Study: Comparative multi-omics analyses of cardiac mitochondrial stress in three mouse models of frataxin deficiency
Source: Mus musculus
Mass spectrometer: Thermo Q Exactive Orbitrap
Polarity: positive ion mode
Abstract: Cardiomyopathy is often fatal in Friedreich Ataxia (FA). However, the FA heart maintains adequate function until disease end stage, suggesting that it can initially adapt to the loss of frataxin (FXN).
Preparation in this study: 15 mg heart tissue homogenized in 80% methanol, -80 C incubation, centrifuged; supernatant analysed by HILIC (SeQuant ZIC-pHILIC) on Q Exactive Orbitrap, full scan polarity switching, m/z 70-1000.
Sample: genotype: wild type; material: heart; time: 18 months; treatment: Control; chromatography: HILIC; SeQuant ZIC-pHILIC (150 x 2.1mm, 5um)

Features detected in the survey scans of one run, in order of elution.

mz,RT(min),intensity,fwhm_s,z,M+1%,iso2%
208.060,10.79,3.0e4,10,-,-,-
140.034,10.79,2.8e4,7,-,-,-
247.128,10.81,3.4e5,7,-,-,-
329.148,10.81,2.1e5,10,-,-,-
307.113,10.81,9.5e4,10,-,-,-
74.023,10.81,8.8e4,9,-,-,-
288.119,10.81,8.7e4,17,-,-,-
219.097,10.81,7.2e4,10,-,-,-
118.064,10.81,6.6e4,11,-,-,-
147.124,10.81,3.1e4,10,-,-,-
136.589,10.81,2.8e4,9,-,-,-
272.171,10.83,4.0e5,16,1,12,-
145.061,10.83,3.3e5,15,-,-,-
128.034,10.83,2.5e5,15,-,-,-
162.076,10.83,1.7e5,10,-,-,-
248.034,10.83,1.5e5,6,-,-,-
119.058,10.83,9.7e4,11,-,-,-
73.899,10.83,8.7e4,6,-,-,-
130.061,10.83,8.7e4,13,-,-,-
175.108,10.83,5.4e4,17,-,-,-
101.034,10.83,4.2e4,10,-,-,-
248.160,10.83,3.6e4,6,-,-,-
122.071,10.83,2.6e4,15,-,-,-
266.123,10.85,3.3e5,10,-,-,-
73.900,10.85,3.0e5,7,-,-,-
345.078,10.85,2.3e5,10,-,-,-
210.087,10.85,1.7e5,10,-,-,-
157.061,10.85,1.2e5,11,-,-,-
737.613,10.85,1.1e5,11,2,52,-
275.123,10.85,1.1e5,10,-,-,-
230.095,10.85,9.5e4,10,-,-,-
134.057,10.85,9.3e4,12,-,-,-
181.108,10.85,7.4e4,12,-,-,-
241.154,10.85,7.3e4,27,-,-,-
234.097,10.85,6.0e4,12,-,-,-
80.049,10.85,5.6e4,22,-,-,-
259.113,10.85,4.4e4,16,-,-,-
422.184,10.85,4.4e4,8,-,-,-
294.129,10.85,4.1e4,6,-,-,-
350.120,10.85,3.9e4,18,-,-,-
163.071,10.87,4.1e5,8,-,-,-
117.066,10.87,1.9e5,11,-,-,-
298.087,10.87,1.8e5,11,2,32,-
368.156,10.87,1.5e5,10,-,-,-
272.079,10.87,1.2e5,8,-,-,-
875.202,10.87,1.2e5,12,-,-,-
401.214,10.87,1.2e5,12,-,-,-
320.127,10.87,9.8e4,6,-,-,-
717.060,10.87,9.6e4,12,-,-,-
539.226,10.87,8.6e4,12,-,-,-
595.167,10.87,8.6e4,10,-,-,-
301.187,10.87,8.2e4,10,-,-,-
146.045,10.87,7.6e4,7,-,-,-
172.071,10.87,7.0e4,10,-,-,-
228.111,10.87,6.6e4,10,-,-,-
322.106,10.87,5.1e4,10,-,-,-
686.598,10.87,4.7e4,7,-,-,-
256.165,10.87,4.4e4,10,-,-,-
675.105,10.89,3.9e5,8,2,63,-
323.144,10.89,3.9e5,8,1,17,-
724.083,10.89,2.9e5,7,1,34,-
995.671,10.89,2.9e5,10,2,74,-
524.057,10.89,2.7e5,6,-,-,-
428.036,10.89,2.3e5,7,-,-,-
244.165,10.89,2.2e5,8,-,-,-
278.045,10.89,1.8e5,8,-,-,-
204.098,10.89,1.5e5,8,-,-,-
316.150,10.89,1.4e5,10,-,-,-
668.106,10.89,1.3e5,6,2,71,-
245.113,10.89,1.3e5,11,-,-,-
304.096,10.89,1.2e5,11,-,-,-
166.027,10.89,9.7e4,10,-,-,-
74.012,10.89,8.2e4,7,-,-,-
294.040,10.89,7.9e4,6,-,-,-
136.056,10.89,6.7e4,8,-,-,-
97.028,10.89,6.6e4,5,-,-,-
72.081,10.89,5.7e4,16,-,-,-
124.052,10.89,5.4e4,8,-,-,-
290.072,10.89,5.1e4,10,-,-,-
313.176,10.89,4.5e4,12,-,-,-
702.071,10.89,4.1e4,12,-,-,-
380.173,10.89,3.9e4,13,-,-,-
228.123,10.89,3.7e4,15,-,-,-
190.050,10.89,2.6e4,18,-,-,-
360.149,10.91,2.6e5,10,-,-,-
218.150,10.91,2.4e5,8,-,-,-
713.066,10.91,2.2e5,12,-,-,-
715.063,10.91,1.9e5,12,-,-,-
711.069,10.91,1.7e5,12,-,-,-
227.102,10.91,1.2e5,11,-,-,-
164.082,10.91,1.1e5,7,-,-,-
270.108,10.91,9.5e4,13,-,-,-
262.103,10.91,9.4e4,8,-,-,-
148.060,10.91,8.5e4,15,-,-,-
228.090,10.91,7.6e4,11,-,-,-
132.066,10.91,7.4e4,22,-,-,-
140.011,10.91,7.1e4,8,-,-,-
204.086,10.91,6.7e4,10,-,-,-
144.065,10.91,6.6e4,24,-,-,-
742.093,10.91,6.3e4,5,-,-,-
269.135,10.91,6.1e4,8,-,-,-
768.088,10.91,6.0e4,5,-,-,-
235.090,10.91,5.2e4,12,-,-,-
690.111,10.91,4.9e4,11,-,-,-
226.107,10.91,4.7e4,6,-,-,-
210.112,10.91,4.5e4,26,-,-,-
119.060,10.91,4.5e4,16,-,-,-
177.043,10.91,4.4e4,6,-,-,-
239.139,10.93,4.3e5,13,1,13,-
302.134,10.93,2.0e5,12,-,-,-
346.160,10.93,1.8e5,10,-,-,-
338.155,10.93,1.6e5,7,-,-,-
333.085,10.93,1.3e5,21,-,-,-
320.091,10.93,1.1e5,8,-,-,-
364.116,10.93,9.6e4,11,-,-,-
431.119,10.93,8.7e4,6,-,-,-
709.072,10.93,8.5e4,11,-,-,-
284.079,10.93,8.5e4,6,-,-,-
782.632,10.93,8.3e4,7,-,-,-
469.070,10.93,7.7e4,6,-,-,-
173.021,10.93,7.6e4,6,-,-,-
383.217,10.93,7.4e4,15,-,-,-
332.145,10.93,7.2e4,5,-,-,-
257.149,10.93,6.8e4,16,-,-,-
178.071,10.93,6.8e4,10,-,-,-
320.036,10.93,6.7e4,6,-,-,-
435.160,10.93,6.3e4,10,-,-,-
340.047,10.93,6.2e4,8,-,-,-
217.060,10.93,6.0e4,6,-,-,-
336.052,10.93,4.9e4,8,-,-,-
876.204,10.93,4.7e4,12,-,-,-
246.133,10.93,4.2e4,11,-,-,-
289.049,10.93,4.0e4,5,-,-,-
173.092,10.93,3.7e4,12,-,-,-
359.192,10.95,3.4e5,8,-,-,-
88.039,10.95,2.9e5,8,-,-,-
238.045,10.95,2.6e5,10,-,-,-
213.094,10.95,2.5e5,16,-,-,-
879.171,10.95,2.1e5,8,1,34,-
276.066,10.95,1.6e5,10,-,-,-
427.150,10.95,1.2e5,8,-,-,-
252.107,10.95,1.0e5,15,-,-,-
359.156,10.95,1.0e5,11,-,-,-
338.050,10.95,7.4e4,10,-,-,-
373.171,10.95,6.6e4,8,-,-,-
193.133,10.95,5.5e4,12,-,-,-
253.081,10.95,5.1e4,16,-,-,-
215.102,10.95,4.8e4,13,-,-,-
420.208,10.95,4.4e4,6,-,-,-
356.036,10.95,4.0e4,12,-,-,-
397.124,10.95,3.6e4,15,-,-,-
234.087,10.97,4.1e5,26,-,-,-
212.084,10.97,3.1e5,15,-,-,-
212.106,10.97,2.7e5,6,-,-,-
215.094,10.97,1.7e5,16,-,-,-
298.096,10.97,1.5e5,15,-,-,-
70.065,10.97,1.5e5,5,-,-,-
164.092,10.97,1.4e5,10,-,-,-
168.069,10.97,1.1e5,16,-,-,-
708.079,10.97,1.0e5,7,-,-,-
423.182,10.97,6.5e4,6,-,-,-
246.079,10.97,5.7e4,8,-,-,-
473.119,10.97,5.5e4,11,-,-,-
275.160,10.97,5.0e4,10,-,-,-
142.123,10.97,4.5e4,8,-,-,-
142.061,10.97,4.0e4,8,-,-,-
207.124,10.97,3.9e4,7,-,-,-
191.110,10.97,3.8e4,6,-,-,-
222.097,10.97,3.8e4,10,-,-,-
164.074,10.99,1.3e5,11,-,-,-
270.148,10.99,1.2e5,7,-,-,-
269.114,10.99,1.1e5,10,-,-,-
358.164,10.99,9.3e4,5,-,-,-
250.050,10.99,7.0e4,7,-,-,-
261.157,10.99,5.9e4,6,-,-,-
187.107,10.99,5.8e4,26,-,-,-
400.243,10.99,5.7e4,19,-,-,-
166.086,10.99,5.3e4,10,-,-,-
149.023,10.99,4.6e4,24,-,-,-
168.077,10.99,3.6e4,15,-,-,-
94.052,10.99,3.2e4,23,-,-,-
387.190,11.01,2.9e5,11,1,17,-
250.093,11.01,2.5e5,12,1,11,-
133.097,11.01,1.6e5,15,-,-,-
537.222,11.01,1.3e5,11,1,20,-
76.076,11.01,8.7e4,28,-,-,-
158.081,11.01,6.8e4,29,-,-,-
262.141,11.01,5.8e4,10,-,-,-
861.191,11.01,5.2e4,6,-,-,-
185.092,11.01,5.0e4,9,-,-,-
196.080,11.01,4.2e4,19,-,-,-
108.055,11.01,4.1e4,13,-,-,-
169.986,11.01,3.6e4,6,-,-,-
231.134,11.01,3.2e4,9,-,-,-
126.074,11.01,3.0e4,10,-,-,-
680.109,11.01,2.9e4,10,-,-,-
214.058,11.03,3.0e5,6,-,-,-
115.086,11.03,2.8e5,15,-,-,-
637.134,11.03,2.1e5,21,1,24,-
114.055,11.03,1.9e5,16,-,-,-
130.097,11.03,1.5e5,13,-,-,-
159.070,11.03,1.1e5,7,-,-,-
158.092,11.03,1.0e5,11,-,-,-
176.091,11.03,7.2e4,17,-,-,-
114.074,11.03,6.9e4,15,-,-,-
150.014,11.03,6.7e4,5,-,-,-
246.144,11.03,5.5e4,10,-,-,-
166.050,11.03,5.5e4,9,-,-,-
125.090,11.03,4.2e4,10,-,-,-
142.050,11.03,4.1e4,16,-,-,-
318.177,11.03,3.5e4,6,-,-,-
154.061,11.03,2.8e4,16,-,-,-
172.097,11.03,2.7e4,11,-,-,-
153.102,11.03,2.6e4,10,-,-,-
373.321,11.03,2.6e4,10,-,-,-
176.095,11.05,4.0e5,13,-,-,-
176.093,11.05,1.7e5,16,-,-,-
220.067,11.05,1.3e5,6,-,-,-
373.180,11.05,1.3e5,5,-,-,-
176.115,11.05,7.0e4,10,-,-,-
402.143,11.05,5.5e4,12,-,-,-
176.088,11.05,5.4e4,11,-,-,-
159.100,11.05,4.6e4,28,-,-,-
331.110,11.05,4.4e4,7,-,-,-
329.004,11.05,3.7e4,16,-,-,-
362.101,11.05,3.6e4,12,-,-,-
147.055,11.05,3.2e4,5,-,-,-
251.185,11.05,3.0e4,10,-,-,-
189.098,11.05,2.6e4,6,-,-,-
545.148,11.07,1.6e5,7,-,-,-
392.033,11.07,1.4e5,9,-,-,-
208.075,11.07,3.1e4,12,-,-,-
222.055,11.07,3.1e4,9,-,-,-
172.169,11.07,2.9e4,17,-,-,-
161.071,11.07,2.7e4,10,-,-,-
168.065,11.07,2.6e4,12,-,-,-
523.165,11.09,1.5e5,7,1,20,-
160.073,11.09,1.2e5,13,-,-,-
141.066,11.09,1.2e5,17,-,-,-
739.096,11.09,6.4e4,7,-,-,-
755.098,11.09,4.4e4,4,-,-,-
116.107,11.09,4.2e4,15,-,-,-
373.207,11.09,4.2e4,16,-,-,-
688.112,11.09,2.7e4,12,-,-,-
133.074,11.11,3.3e5,5,-,-,-
717.115,11.11,3.1e5,13,1,27,-
132.082,11.11,2.4e5,5,-,-,-
132.071,11.11,2.1e5,5,-,-,-
275.123,11.11,1.5e5,10,-,-,-
131.081,11.11,7.8e4,30,-,-,-
411.065,11.11,3.3e4,7,-,-,-
348.088,11.13,2.1e5,27,-,-,-
235.090,11.13,4.6e4,7,-,-,-
115.063,11.13,3.3e4,7,-,-,-
430.060,11.13,2.9e4,11,-,-,-
426.047,11.15,3.2e5,27,1,14,-
98.983,11.15,9.7e4,7,-,-,-
169.097,11.15,3.7e4,20,-,-,-
178.122,11.15,3.7e4,21,-,-,-
128.045,11.15,3.3e4,26,-,-,-
97.028,11.18,1.4e5,11,-,-,-
541.147,11.18,1.1e5,12,-,-,-
87.016,11.18,1.0e5,12,-,-,-
359.168,11.18,8.2e4,9,-,-,-
982.199,11.18,5.7e4,10,1,57,-
97.027,11.18,4.2e4,12,-,-,-
144.102,11.18,3.7e4,24,-,-,-
171.138,11.18,2.7e4,24,-,-,-
635.137,11.20,2.4e5,11,1,26,-
591.102,11.20,2.4e5,10,1,24,-
77.235,11.20,7.2e4,8,-,-,-
218.113,11.20,6.5e4,8,-,-,-
305.101,11.20,6.3e4,10,-,-,-
310.056,11.20,6.1e4,20,-,-,-
239.102,11.20,5.8e4,4,-,-,-
482.197,11.20,5.5e4,11,-,-,-
252.053,11.20,5.2e4,7,-,-,-
818.202,11.20,4.6e4,7,-,-,-
458.181,11.20,4.6e4,11,-,-,-
71.073,11.20,3.9e4,7,-,-,-
164.056,11.20,3.8e4,6,-,-,-
125.000,11.22,4.0e5,10,-,-,-
251.069,11.22,2.5e5,11,-,-,-
878.199,11.22,2.1e5,8,1,28,-
98.984,11.22,1.5e5,6,-,-,-
471.140,11.22,1.4e5,8,-,-,-
140.011,11.22,1.3e5,10,-,-,-
427.105,11.22,1.2e5,9,-,-,-
348.035,11.22,7.1e4,8,-,-,-
141.102,11.22,3.8e4,6,-,-,-
305.170,11.22,3.4e4,9,-,-,-
80.973,11.22,3.2e4,5,-,-,-
185.070,11.24,4.6e5,11,-,-,-
166.026,11.24,2.8e5,11,-,-,-
263.049,11.24,1.3e5,12,-,-,-
900.179,11.24,7.7e4,10,-,-,-
315.142,11.24,4.9e4,7,-,-,-
304.175,11.26,5.5e4,11,-,-,-
222.029,11.26,5.5e4,6,-,-,-
386.026,11.26,5.0e4,17,-,-,-
183.061,11.26,4.2e4,26,-,-,-
132.071,11.26,4.0e4,7,-,-,-
553.118,11.28,1.7e5,10,-,-,-
184.087,11.28,1.7e5,15,-,-,-
340.027,11.28,9.6e4,18,-,-,-
345.070,11.28,8.6e4,19,-,-,-
365.105,11.28,8.2e4,6,-,-,-
126.066,11.28,7.1e4,87,-,-,-
420.106,11.28,6.2e4,9,-,-,-
844.118,11.28,5.9e4,13,-,-,-
364.064,11.28,5.3e4,11,-,-,-
363.080,11.28,5.3e4,13,-,-,-
76.020,11.28,4.8e4,13,-,-,-
219.097,11.28,4.6e4,10,-,-,-
327.008,11.28,4.6e4,16,-,-,-
186.185,11.28,4.4e4,13,-,-,-
347.149,11.28,4.1e4,21,-,-,-
860.198,11.28,3.6e4,4,-,-,-
222.054,11.28,3.3e4,9,-,-,-
655.153,11.30,3.4e5,11,1,26,-
357.122,11.30,7.9e4,17,-,-,-
287.036,11.30,7.7e4,9,-,-,-
595.157,11.30,6.8e4,5,-,-,-
156.042,11.30,5.7e4,10,-,-,-
332.144,11.30,4.8e4,6,-,-,-
72.081,11.30,4.3e4,11,-,-,-
150.055,11.30,3.9e4,13,-,-,-
155.118,11.30,3.1e4,16,-,-,-
127.061,11.30,2.5e4,46,-,-,-
513.139,11.32,2.1e5,12,1,19,-
456.200,11.32,1.7e5,9,1,26,-
137.059,11.32,9.3e4,13,-,-,-
125.090,11.32,4.4e4,7,-,-,-
159.100,11.32,3.1e4,9,-,-,-
332.562,11.32,3.0e4,6,-,-,-
435.160,11.32,3.0e4,12,-,-,-
253.081,11.32,2.6e4,6,-,-,-
225.196,11.32,2.6e4,13,-,-,-
113.034,11.32,2.5e4,12,-,-,-
425.044,11.34,3.0e5,23,-,-,-
270.100,11.34,2.4e5,11,-,-,-
290.079,11.34,7.3e4,12,-,-,-
246.110,11.34,6.5e4,19,-,-,-
120.102,11.34,6.2e4,17,-,-,-
132.071,11.34,5.1e4,10,-,-,-
678.137,11.34,4.5e4,11,-,-,-
232.129,11.34,4.5e4,7,-,-,-
88.112,11.34,4.0e4,9,-,-,-
319.621,11.34,3.2e4,13,-,-,-
177.088,11.34,2.9e4,12,-,-,-
157.097,11.34,2.7e4,28,-,-,-
759.221,11.34,2.7e4,27,-,-,-
84.044,11.36,3.8e5,6,-,-,-
262.150,11.36,1.3e5,12,-,-,-
219.108,11.36,9.5e4,10,-,-,-
366.143,11.36,6.2e4,7,-,-,-
155.081,11.36,5.6e4,17,-,-,-
128.082,11.36,5.4e4,46,-,-,-
227.102,11.36,4.3e4,9,-,-,-
274.212,11.36,4.2e4,12,-,-,-
154.086,11.36,3.3e4,16,-,-,-
191.164,11.36,3.3e4,23,-,-,-
198.168,11.36,3.0e4,9,-,-,-
163.075,11.36,2.7e4,18,-,-,-
98.060,11.36,2.6e4,19,-,-,-
326.107,11.38,4.5e5,12,1,15,-
179.048,11.38,4.3e5,13,-,-,-
340.080,11.38,8.6e4,18,-,-,-
633.191,11.38,5.0e4,7,-,-,-
962.236,11.38,4.3e4,7,-,-,-
164.136,11.38,3.9e4,17,-,-,-
283.041,11.38,3.3e4,10,-,-,-
318.129,11.38,3.2e4,26,-,-,-
501.167,11.38,3.1e4,6,-,-,-
315.158,11.38,3.0e4,10,-,-,-
284.099,11.38,2.6e4,5,-,-,-
140.070,11.38,2.6e4,26,-,-,-
233.059,11.40,2.9e5,12,1,9,-
290.087,11.40,1.6e5,11,-,-,-
677.135,11.40,1.3e5,13,-,-,-
659.139,11.40,1.2e5,10,-,-,-
323.101,11.40,1.1e5,11,-,-,-
76.021,11.40,9.8e4,11,-,-,-
77.021,11.40,9.5e4,13,-,-,-
245.059,11.40,7.6e4,10,-,-,-
159.157,11.40,6.2e4,19,-,-,-
142.032,11.40,4.6e4,10,-,-,-
84.057,11.40,3.7e4,9,-,-,-
405.198,11.40,3.7e4,9,-,-,-
153.077,11.40,2.9e4,12,-,-,-
312.177,11.40,2.8e4,7,-,-,-
157.074,11.40,2.7e4,9,-,-,-
172.071,11.42,2.8e5,11,-,-,-
306.075,11.42,2.5e5,20,-,-,-
308.076,11.42,2.5e5,13,-,-,-
289.161,11.42,1.0e5,8,-,-,-
473.161,11.42,1.0e5,8,-,-,-
177.033,11.42,1.0e5,15,-,-,-
291.064,11.42,9.3e4,13,-,-,-
386.067,11.42,8.7e4,6,-,-,-
